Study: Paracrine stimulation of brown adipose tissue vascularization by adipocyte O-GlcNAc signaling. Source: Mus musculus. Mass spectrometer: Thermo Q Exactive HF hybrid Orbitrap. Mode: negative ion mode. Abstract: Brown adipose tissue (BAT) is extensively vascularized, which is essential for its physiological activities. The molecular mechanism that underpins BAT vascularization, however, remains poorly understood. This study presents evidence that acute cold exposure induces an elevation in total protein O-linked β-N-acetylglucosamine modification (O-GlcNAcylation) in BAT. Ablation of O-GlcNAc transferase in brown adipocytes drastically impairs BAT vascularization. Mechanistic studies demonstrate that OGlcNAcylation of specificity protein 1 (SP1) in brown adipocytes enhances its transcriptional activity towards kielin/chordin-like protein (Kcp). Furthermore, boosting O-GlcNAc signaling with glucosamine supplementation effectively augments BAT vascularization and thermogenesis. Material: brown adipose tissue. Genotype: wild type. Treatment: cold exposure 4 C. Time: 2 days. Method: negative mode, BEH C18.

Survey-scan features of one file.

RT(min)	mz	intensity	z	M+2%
1.57	96.9696	8.2e4	-	-
1.57	179.0562	1.6e4	-	-
1.58	292.1399	4.7e4	1	-
1.59	88.9880	1.4e5	-	-
1.59	122.0248	1.1e5	-	-
1.60	325.0320	1.3e4	-	-
1.62	135.0313	3.9e4	-	-
1.63	158.9787	1.1e5	-	-
1.63	146.9661	9.7e4	-	-
1.63	158.0824	2.3e4	-	-
1.63	75.0087	3.4e5	-	-
1.63	134.0473	5.8e4	1	-
1.63	267.0642	1.7e4	-	-
1.64	96.9696	7.8e4	-	-
1.64	202.1085	2.1e4	-	-
1.67	103.0401	1.1e5	-	-
1.67	145.0507	1.6e4	-	-
1.68	267.0650	2.4e4	-	-
1.69	75.0087	3.3e5	-	-
1.69	96.9696	7.6e4	-	-
1.70	126.9051	1.4e5	-	-
1.70	116.0717	1.1e5	-	-
1.70	112.9857	8.1e4	-	-
1.71	130.0874	3.4e5	-	-
1.71	103.0401	1.2e5	-	-
1.71	160.9762	2.1e4	-	-
1.73	103.0401	1.2e5	-	-
1.73	135.0313	8.9e4	1	-
1.73	335.0608	5.6e4	1	-
1.73	331.0723	5.0e4	1	-
1.74	268.0706	7.1e4	-	-
1.74	381.0537	3.5e4	1	-
1.74	352.0510	3.1e4	1	-
1.74	573.1107	1.5e4	-	-
1.75	535.1535	1.9e5	1	4
1.75	303.0500	9.6e4	1	32
1.75	124.0074	7.7e4	-	-
1.75	557.1368	3.7e4	1	-
1.75	619.1084	2.7e4	1	-
1.75	357.0687	2.5e4	1	-
1.75	803.2385	1.6e4	1	-
1.75	392.0880	1.4e4	-	-
1.76	75.0087	3.2e5	-	-
1.76	603.1294	1.4e4	1	-
1.77	88.9880	1.5e5	-	-
1.77	365.0503	5.9e4	-	-
1.77	135.0300	1.7e4	-	-
1.78	397.0313	4.9e4	-	-
1.78	267.0665	2.7e4	-	-
1.79	103.0401	1.2e5	-	-
1.79	351.0347	1.6e4	-	-
1.80	126.9051	1.4e5	-	-
1.81	130.9837	3.2e4	1	-
1.81	99.9258	2.5e4	-	-
1.83	158.9787	1.6e5	-	-
1.84	75.0087	2.8e5	-	-
1.84	112.9857	7.7e4	-	-
1.86	174.9562	3.5e5	-	-
1.86	146.9661	1.5e5	-	-
1.86	101.0244	9.7e4	-	-
1.87	282.0841	2.4e4	1	-
1.88	158.9786	1.5e5	1	-
1.88	112.9857	8.3e4	-	-
1.89	101.0244	1.0e5	-	-
1.89	586.0961	8.5e4	1	4
1.89	159.9794	2.0e4	-	-
1.93	190.0544	2.8e5	1	5
1.93	130.0874	2.3e5	-	-
1.94	126.9051	1.5e5	-	-
1.95	75.0087	3.5e5	-	-
1.95	103.0401	1.0e5	-	-
1.95	116.0717	9.4e4	-	-
1.95	145.0507	1.6e4	-	-
1.96	131.0714	6.3e4	-	-
1.96	179.0561	1.4e4	-	-
1.96	135.0313	1.4e4	-	-
2.00	131.0714	7.4e4	1	-
2.00	219.0145	1.4e4	-	-
2.01	288.9362	2.0e4	-	-
2.01	145.0507	1.6e4	-	-
2.01	535.0838	1.6e4	1	-
2.02	88.9880	1.3e5	-	-
2.04	101.0244	9.3e4	-	-
2.05	306.9254	2.0e4	-	-
2.05	96.9696	6.0e4	-	-
2.07	112.9857	8.7e4	1	-
2.08	126.9051	2.0e5	-	-
2.09	75.0087	3.2e5	-	-
2.09	88.9880	1.1e5	-	-
2.10	103.0401	9.5e4	-	-
2.10	164.9273	1.6e4	-	-
2.11	129.9759	2.5e4	-	-
2.12	161.0456	8.0e4	-	-
2.14	126.9051	1.3e5	-	-
2.14	161.0457	8.8e4	-	-
2.14	112.9857	8.5e4	-	-
2.14	146.9614	4.6e4	1	-
2.15	124.0405	6.8e4	-	-
2.15	145.0507	1.8e4	-	-
2.16	146.9661	2.6e5	-	-
2.16	101.0244	9.7e4	-	-
2.17	103.0401	1.0e5	-	-
2.17	96.9696	5.4e4	-	-
2.17	191.9463	3.2e4	-	-
2.19	304.9138	2.0e4	-	-
2.23	96.9696	5.4e4	-	-
2.24	122.0248	1.1e5	-	-
2.24	103.0401	9.3e4	-	-
2.24	156.0668	1.4e4	-	-
2.25	190.0544	1.2e5	-	-
2.25	101.0244	1.1e5	-	-
2.25	325.1074	2.6e4	1	-
2.27	662.1586	2.5e5	1	8
2.27	164.0718	1.3e5	-	-
2.28	684.1432	1.9e4	1	-
2.28	700.1059	1.6e4	1	-
2.29	173.1022	2.0e5	-	-
2.29	330.5749	2.1e4	-	-
2.30	130.0874	2.0e5	-	-
2.30	126.9051	1.2e5	-	-
2.30	103.0401	1.0e5	-	-
2.31	190.0544	2.1e5	1	-
2.31	116.0717	9.1e4	-	-
2.32	130.9923	8.2e4	-	-
2.32	309.1124	3.7e4	-	-
2.33	320.0735	2.2e4	-	-
2.33	172.0986	1.7e5	-	-
2.33	226.0212	2.0e4	-	-
2.34	130.9923	1.2e5	-	-
2.34	164.0676	3.4e4	-	-
2.34	322.0349	1.3e4	-	-
2.36	237.0913	1.5e5	1	6
2.36	122.0248	1.4e5	-	-
2.36	151.0263	3.5e4	-	-
2.36	306.0577	1.5e4	-	-
2.37	173.0973	2.2e4	-	-
2.37	227.1400	1.9e4	-	-
2.38	179.0561	1.6e4	-	-
2.38	287.0820	1.5e4	-	-
2.39	124.0405	7.2e4	-	-
2.40	130.0874	2.0e5	-	-
2.40	303.0596	3.2e4	-	-
2.40	172.0986	3.0e5	-	-
2.40	122.0248	1.3e5	-	-
2.40	101.0244	1.0e5	-	-
2.40	103.0401	1.0e5	-	-
2.40	88.0404	3.9e4	-	-
2.41	389.0883	2.4e4	1	-
2.41	251.1034	1.7e4	-	-
2.42	96.9696	5.9e4	-	-
2.42	219.0145	4.6e4	1	-
2.42	115.0037	3.8e4	-	-
2.42	346.0557	3.2e4	-	-
2.42	188.9863	3.0e4	-	-
2.42	406.1554	1.3e4	-	-
2.42	135.0313	1.3e4	-	-
2.43	172.0986	3.4e5	-	-
2.43	156.0755	1.1e5	-	-
2.43	158.0824	6.2e4	1	-
2.43	191.0197	5.9e4	-	-
2.43	241.0891	2.3e4	-	-
2.43	258.0791	1.7e4	-	-
2.43	422.1331	1.3e4	-	-
2.44	294.0293	9.4e4	-	-
2.44	116.0717	9.2e4	-	-
2.44	252.0545	6.8e4	1	-
2.44	232.0589	5.9e4	1	-
2.44	249.0491	4.2e4	1	-
2.44	278.0518	3.3e4	-	-
2.44	413.1029	1.8e4	1	-
2.44	174.0988	1.6e4	-	-
2.45	145.0507	1.9e4	-	-
2.45	397.1254	1.7e4	-	-
2.46	362.0170	1.6e4	-	-
2.47	130.0874	1.9e5	-	-
2.47	446.1097	5.2e4	1	-
2.47	269.0300	2.0e4	-	-
2.47	481.0904	1.3e4	1	-
2.47	451.1014	1.6e4	-	-
2.48	346.0640	1.4e4	-	-
2.50	368.0459	1.6e4	-	-
2.53	341.0846	3.7e4	-	-
2.53	145.0507	1.5e4	-	-
2.53	382.5503	1.4e4	2	-
2.53	101.0244	1.0e5	-	-
2.57	145.0507	1.7e4	-	-
2.57	304.9138	2.6e4	-	-
2.57	221.0931	1.7e4	1	-
2.59	263.0969	9.4e4	1	-
2.60	101.0244	9.2e4	-	-
2.61	281.1075	9.7e4	-	-
2.63	220.0647	2.6e4	-	-
2.63	334.1407	1.5e4	1	-
2.64	145.0507	1.6e4	-	-
2.65	101.0244	1.0e5	-	-
2.65	188.0929	2.3e4	-	-
2.65	112.9857	9.6e4	-	-
2.66	103.0401	8.3e4	-	-
2.68	112.9857	1.0e5	-	-
2.69	164.9273	2.1e4	-	-
